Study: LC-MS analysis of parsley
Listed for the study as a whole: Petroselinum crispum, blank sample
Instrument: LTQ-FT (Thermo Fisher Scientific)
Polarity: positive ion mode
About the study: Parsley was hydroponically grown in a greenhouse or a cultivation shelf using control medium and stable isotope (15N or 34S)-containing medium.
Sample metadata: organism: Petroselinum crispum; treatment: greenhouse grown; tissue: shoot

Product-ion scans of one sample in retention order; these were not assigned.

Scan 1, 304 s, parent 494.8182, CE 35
mzs = [404.895, 420.794, 453.789, 470.485, 471.330];
intensities = [0.03, 0.02, 1.00, 0.04, 0.06];

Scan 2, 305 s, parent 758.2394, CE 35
mzs = [248.893, 265.106, 281.115, 325.298, 428.874, 502.991, 549.053, 609.593, 636.848, 655.346, 668.550, 669.746, 671.695, 672.718, 680.620, 683.529, 684.518, 685.489, 711.547, 716.055, 717.629, 723.828, 727.970, 730.438, 734.648, 740.027, 740.754, 755.302];
intensities = [0.06, 0.06, 1.00, 0.08, 0.67, 0.44, 0.11, 0.07, 0.12, 0.16, 0.04, 0.06, 0.05, 0.04, 0.09, 0.14, 0.05, 0.14, 0.06, 0.08, 0.11, 0.05, 0.05, 0.04, 0.15, 0.04, 0.20, 0.21];

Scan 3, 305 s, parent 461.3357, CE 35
mzs = [132.858, 177.170, 190.980, 192.945, 200.897, 206.999, 208.998, 225.139, 242.899, 253.273, 273.136, 328.878, 331.284, 332.101, 363.273, 402.439, 405.449, 418.021, 419.517, 423.275, 433.972, 438.382, 443.041, 444.241, 450.358];
intensities = [0.08, 0.05, 0.04, 0.81, 0.05, 1.00, 0.18, 0.10, 0.09, 0.07, 0.08, 0.03, 0.06, 0.03, 0.03, 0.11, 0.08, 0.08, 0.24, 0.22, 0.11, 0.24, 0.23, 0.14, 0.08];

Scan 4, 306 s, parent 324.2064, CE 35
mzs = [212.082, 268.172];
intensities = [0.04, 1.00];

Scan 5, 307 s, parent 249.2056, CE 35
mzs = [101.014, 114.933, 116.982, 172.959, 174.985, 203.115, 221.104, 231.097];
intensities = [0.04, 0.39, 0.10, 1.00, 0.06, 0.08, 0.03, 0.10];

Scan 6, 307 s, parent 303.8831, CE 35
mzs = [218.854, 262.826, 280.714, 283.299, 285.157, 292.233];
intensities = [0.03, 1.00, 0.19, 0.96, 0.04, 0.30];

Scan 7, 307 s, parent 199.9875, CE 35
mzs = [158.875];
intensities = [1.00];

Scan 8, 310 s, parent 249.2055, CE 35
mzs = [101.093, 114.988, 116.926, 172.936, 174.859, 193.078, 203.017, 221.133, 231.086];
intensities = [0.04, 0.34, 0.13, 1.00, 0.08, 0.02, 0.13, 0.03, 0.10];

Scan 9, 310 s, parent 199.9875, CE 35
mzs = [158.939];
intensities = [1.00];

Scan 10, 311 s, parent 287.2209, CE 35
mzs = [111.115, 124.989, 130.863, 161.065, 171.213, 174.984, 189.130, 197.794, 203.153, 204.961, 206.814, 212.872, 221.056, 222.971, 224.995, 227.184, 228.086, 229.267, 241.025, 245.061, 245.954, 251.005, 255.198, 257.282, 259.144, 264.206, 266.789, 269.139];
intensities = [0.12, 0.10, 0.11, 0.14, 0.13, 0.63, 0.18, 0.21, 0.18, 0.10, 0.11, 0.15, 0.11, 0.66, 0.61, 0.11, 0.18, 0.11, 0.11, 0.17, 1.00, 0.16, 0.11, 0.15, 0.45, 0.11, 0.36, 0.73];

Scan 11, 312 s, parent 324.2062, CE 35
mzs = [212.121, 268.162];
intensities = [0.03, 1.00];

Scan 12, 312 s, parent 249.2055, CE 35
mzs = [100.899, 115.026, 116.926, 172.929, 174.931, 193.010, 203.085, 220.900, 231.033];
intensities = [0.05, 0.27, 0.14, 1.00, 0.09, 0.03, 0.10, 0.06, 0.06];
